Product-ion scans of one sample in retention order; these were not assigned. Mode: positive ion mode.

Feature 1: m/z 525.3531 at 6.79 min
89.057,17 90.063,11 117.089,9 127.149,5 133.084,5 166.925,9 175.127,25 200.996,9
242.290,18 265.166,8 289.143,11 331.209,6 336.930,7 355.272,13 360.354,8 431.272,8
465.384,5 485.098,8 506.222,5 509.404,14 522.336,11 525.348,100

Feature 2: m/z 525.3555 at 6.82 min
89.060,5 117.083,11 155.009,6 164.930,7 175.133,7 177.112,5 187.024,9 187.147,5
215.143,7 226.899,5 233.170,5 242.280,8 272.156,4 303.712,6 327.110,6 327.192,6
342.909,4 445.286,7 448.290,7 493.518,7 500.113,5 506.148,8 509.406,11 514.284,11
515.357,7 523.322,6 523.825,6 525.348,100

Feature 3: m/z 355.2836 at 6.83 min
75.025,22 131.082,28 142.946,16 145.048,17 147.076,20 164.146,15 167.103,22 189.116,19
195.141,19 196.140,15 226.127,19 269.998,15 270.026,26 296.269,15 297.915,21 313.291,20
331.305,100 332.310,27 347.194,19 349.346,27 353.184,18

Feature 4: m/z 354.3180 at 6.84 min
75.024,14 77.005,45 94.031,10 99.061,12 100.075,11 119.070,13 121.068,9 129.075,11
135.079,12 145.103,11 161.130,14 181.123,11 200.862,12 205.135,10 205.157,11 245.229,12
247.203,11 282.858,13 311.217,15 313.290,39 331.011,11 331.211,14 331.271,11 331.305,100
332.311,26 333.172,10 350.108,10 354.316,60

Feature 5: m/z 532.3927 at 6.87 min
190.996,15 200.959,16 217.095,15 244.852,14 278.111,26 279.938,16 315.102,13 329.224,18
347.802,16 471.254,17 516.749,15 521.319,11 527.310,20 530.338,11 532.385,100

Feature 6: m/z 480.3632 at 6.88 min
81.071,11 157.061,7 177.106,6 253.042,7 265.162,8 283.170,11 292.182,7 292.229,6
293.227,7 295.120,6 311.294,11 314.661,6 379.994,9 431.353,10 440.225,6 447.165,7
465.404,9 466.383,10 480.363,100

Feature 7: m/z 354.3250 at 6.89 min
77.008,35 97.099,28 107.018,19 117.073,21 148.077,25 201.116,23 240.264,19 254.248,18
273.864,24 282.189,38 287.143,23 297.164,26 313.278,25 331.304,100 336.966,26 348.926,15
352.196,18 354.322,80

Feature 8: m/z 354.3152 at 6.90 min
83.084,7 89.040,21 93.036,11 103.056,17 115.071,10 120.046,12 121.069,12 131.090,10
147.084,21 149.100,8 157.108,13 159.119,7 193.090,14 233.194,13 235.251,9 239.220,7
266.087,10 273.235,12 324.977,17 331.304,100 331.745,11 331.973,7 332.305,10 354.315,35

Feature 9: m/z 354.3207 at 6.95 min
88.042,13 89.042,9 99.062,7 113.079,11 117.072,16 129.075,7 130.967,10 145.106,11
149.089,10 151.145,8 155.022,7 173.137,7 237.177,9 261.184,12 270.894,6 313.290,14
329.866,11 331.304,100 332.302,16 342.117,7 349.315,9 354.323,18

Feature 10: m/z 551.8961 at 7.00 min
81.030,55 117.088,42 175.131,100 176.136,30 215.150,33 233.187,24 237.167,55 244.159,31
285.280,25 298.925,45 316.294,42 345.105,25 377.218,45 448.910,33 460.349,33 505.336,33

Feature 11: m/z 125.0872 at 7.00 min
84.045,18 85.040,18 115.963,13 125.088,100

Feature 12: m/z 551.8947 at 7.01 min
117.092,100 135.103,57 152.070,50 171.062,41 176.136,57 215.146,61 233.167,89 268.302,37
273.190,67 309.231,57 315.801,35 332.207,48 341.917,48 400.278,50 489.095,54 524.389,37
532.383,59 537.337,41 543.330,54 543.894,48

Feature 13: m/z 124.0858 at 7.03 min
93.295,4 124.087,100

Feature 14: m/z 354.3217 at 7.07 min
78.984,5 95.019,11 98.050,8 101.042,6 105.068,7 131.088,7 164.113,6 165.094,8
169.146,6 184.086,5 209.165,8 215.189,8 230.111,9 268.985,7 295.210,7 295.288,8
297.189,5 301.858,6 313.290,9 314.302,17 316.318,8 331.302,100 332.214,11 332.309,19
335.269,8 349.303,7 352.225,8 354.324,53

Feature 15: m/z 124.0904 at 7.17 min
83.058,89 96.939,89 115.941,100

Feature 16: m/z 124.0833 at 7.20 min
83.059,7 124.086,100

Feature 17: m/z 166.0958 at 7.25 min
107.058,14 124.085,54 125.092,9 127.067,4 150.052,7 166.098,100

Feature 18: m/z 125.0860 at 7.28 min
84.043,42 110.962,12 125.084,100

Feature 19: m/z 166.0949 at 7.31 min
108.006,6 124.086,100 125.072,22 145.822,6 151.006,7 166.095,80

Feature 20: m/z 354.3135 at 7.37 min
77.002,8 95.014,19 99.062,22 99.119,12 107.047,8 117.072,13 129.070,10 146.109,15
147.081,16 151.102,9 162.106,9 222.085,10 225.218,8 243.174,9 307.249,8 311.275,8
313.296,27 314.306,10 331.259,6 331.307,100 332.303,21 338.349,15 339.343,7 349.312,7
350.315,7 351.713,7 352.234,7 354.318,72

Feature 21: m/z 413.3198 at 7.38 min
80.947,6 82.025,3 109.103,3 119.082,19 177.104,4 239.086,5 245.144,3 291.286,3
298.016,3 299.957,3 305.253,3 326.803,3 327.880,3 340.979,3 346.935,3 349.205,4
353.286,4 366.933,3 372.330,4 373.269,6 384.192,3 393.261,4 395.310,4 410.474,12
411.198,12 411.310,8 411.473,12 413.322,100

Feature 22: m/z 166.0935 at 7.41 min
83.060,17 84.041,9 124.085,100 125.071,7 138.098,6 149.068,8 150.066,20 151.014,16

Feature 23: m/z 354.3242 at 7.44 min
75.024,14 79.018,8 101.042,7 113.076,7 117.077,8 121.066,7 131.088,11 133.084,6
167.034,8 183.192,7 195.077,7 230.134,7 234.162,10 235.172,7 245.233,8 262.274,6
263.221,7 295.276,8 311.253,6 313.304,9 314.303,12 315.291,7 331.303,100 332.306,27
333.303,7 338.343,10 349.319,9 352.153,6

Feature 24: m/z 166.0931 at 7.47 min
84.057,6 124.086,100 125.072,8 148.085,12 149.069,6

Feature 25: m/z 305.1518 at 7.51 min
211.077,100 219.120,49 224.048,63 238.968,54 249.089,46 263.828,69

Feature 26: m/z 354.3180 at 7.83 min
75.025,8 76.995,9 81.066,7 85.044,8 89.042,6 95.016,6 119.087,6 131.071,9
133.083,6 135.085,11 147.080,6 209.149,11 215.182,19 231.170,8 251.271,6 256.267,6
268.256,7 313.291,30 314.281,6 314.677,6 316.102,6 331.302,100 331.822,7 332.307,26
349.307,6 350.315,8 352.259,9 354.317,76

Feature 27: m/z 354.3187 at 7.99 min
75.026,9 77.006,22 85.047,8 95.015,8 101.041,13 113.079,7 117.071,16 131.088,12
143.094,11 147.080,8 187.152,8 193.156,8 204.053,7 209.890,10 217.152,7 269.785,7
295.290,12 304.244,8 304.958,8 313.290,32 315.289,8 325.797,8 330.816,7 331.303,100
332.305,12 333.308,16 334.299,9 354.320,89

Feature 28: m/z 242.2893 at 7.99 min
111.084,100 134.067,96

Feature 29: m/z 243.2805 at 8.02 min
85.103,100 131.085,38 160.089,38 173.032,38 231.902,23

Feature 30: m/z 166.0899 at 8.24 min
124.086,100 125.076,23 126.071,6

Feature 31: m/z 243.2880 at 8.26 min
85.063,27 85.100,100 201.036,29 205.851,19 226.181,44 243.290,85

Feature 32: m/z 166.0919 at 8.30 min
105.103,6 124.086,66 125.087,6 149.030,4 166.096,100

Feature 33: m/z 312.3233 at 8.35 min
109.102,5 111.121,5 116.104,7 130.118,12 153.149,10 172.114,6 177.151,9 179.078,5
197.077,5 212.075,8 215.217,5 270.116,5 294.179,6 308.909,6 312.321,100

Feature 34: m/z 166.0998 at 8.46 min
83.057,5 84.043,5 84.067,6 105.907,6 120.077,6 124.085,100 125.082,15 142.969,3
148.084,14

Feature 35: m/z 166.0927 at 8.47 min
83.062,8 84.044,5 124.085,100 125.070,10 148.087,13 149.023,6 150.076,8

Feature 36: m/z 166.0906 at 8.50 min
84.042,11 85.038,9 110.036,4 120.054,4 123.053,4 124.086,100 125.070,19 139.082,3
148.052,3 148.091,4 149.043,3 149.071,4 150.086,3 151.010,4

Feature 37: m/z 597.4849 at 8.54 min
81.068,14 115.085,100 116.068,32 186.123,24 202.081,14 211.250,12 240.232,24 292.263,12
310.304,13 311.273,12 311.314,25 312.321,25 328.335,13 330.289,12 330.326,14 337.282,39
338.267,20 351.300,31 352.275,13 355.292,30 356.293,22 357.311,14 364.154,13 369.323,13
373.307,36 402.811,18 593.602,12 594.594,19

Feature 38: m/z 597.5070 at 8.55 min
87.042,8 104.044,6 115.085,25 116.066,17 135.115,10 139.112,6 159.076,6 177.114,5
233.172,12 259.167,6 280.301,6 297.085,6 310.312,11 311.315,8 321.143,6 337.252,5
337.294,10 338.221,5 338.283,7 343.296,5 351.294,8 352.281,7 355.294,7 367.315,6
387.324,5 518.945,6 579.511,8 597.513,100

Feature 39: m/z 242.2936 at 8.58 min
85.102,100 113.129,36 140.066,47 169.200,42 190.872,53 223.169,47 238.177,31 240.238,56

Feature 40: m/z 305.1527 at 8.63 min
101.071,5 118.003,5 136.059,7 163.906,6 188.083,4 262.042,8 281.832,4 285.807,6
305.157,100

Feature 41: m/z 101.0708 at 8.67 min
100.075,29 101.002,4 101.071,100

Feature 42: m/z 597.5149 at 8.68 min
87.090,4 100.082,4 115.084,23 116.068,6 133.100,4 177.113,4 179.008,5 203.130,4
223.205,4 231.120,4 277.267,4 283.278,4 284.800,4 289.165,6 299.057,4 310.309,7
311.309,4 328.329,5 337.280,8 338.272,7 351.299,4 355.296,7 369.321,5 387.317,5
594.599,6 594.639,5 595.612,6 597.522,100

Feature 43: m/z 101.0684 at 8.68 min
84.042,9 101.070,100

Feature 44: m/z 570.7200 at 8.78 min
98.986,11 124.087,9 163.109,7 175.132,7 186.125,7 190.898,5 200.110,10 215.143,6
220.081,8 245.833,7 261.169,6 273.190,6 283.276,10 299.278,5 300.237,7 302.203,10
335.218,6 349.255,5 359.340,6 360.803,8 533.265,10 545.366,9 549.549,7 550.508,10
568.373,6 568.426,7 568.565,22 570.724,100

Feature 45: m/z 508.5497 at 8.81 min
80.946,8 98.988,8 129.117,10 133.035,7 133.071,6 133.140,11 148.038,8 180.171,5
190.897,6 195.000,6 200.947,7 237.146,6 238.008,8 256.271,15 260.144,10 268.169,8
283.265,9 284.297,6 334.312,9 414.304,8 429.306,7 461.157,5 484.265,10 495.405,6
505.303,6 505.384,5 508.550,100

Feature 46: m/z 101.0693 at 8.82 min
100.075,27 101.070,100

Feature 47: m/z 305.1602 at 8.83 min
80.948,100 151.007,62 162.903,62 200.063,65 212.236,47 259.101,70 264.076,72

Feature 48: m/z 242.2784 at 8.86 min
86.103,64 99.114,100 125.107,62 140.064,78 143.083,68 160.909,40

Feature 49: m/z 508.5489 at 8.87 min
98.980,4 109.073,4 140.064,3 149.081,3 151.089,3 152.013,4 163.104,5 256.258,3
284.294,9 291.219,3 341.157,4 381.296,3 388.371,3 448.355,4 452.230,3 473.929,3
492.410,4 495.823,3 503.809,4 505.329,9 505.401,5 506.459,3 506.517,6 506.564,3
508.547,100

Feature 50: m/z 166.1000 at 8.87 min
83.058,4 84.039,4 124.086,89 125.085,12 137.091,3 138.096,6 147.091,4 148.085,7
166.098,100

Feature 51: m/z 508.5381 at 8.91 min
98.864,61 98.984,29 142.029,22 151.145,46 163.144,68 179.074,39 204.186,30 221.140,38
222.073,28 254.248,39 256.260,100 273.216,22 281.189,32 285.812,25 303.222,31 316.057,26
338.239,30 340.040,24 370.093,25 382.284,20 414.783,22 448.745,20 451.210,31 479.359,29
499.411,32 505.334,26 505.422,22 506.340,41

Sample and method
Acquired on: maXis
Study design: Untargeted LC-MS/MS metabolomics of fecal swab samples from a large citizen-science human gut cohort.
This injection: run type: blank
Dataset: AmericanGut3K dataset
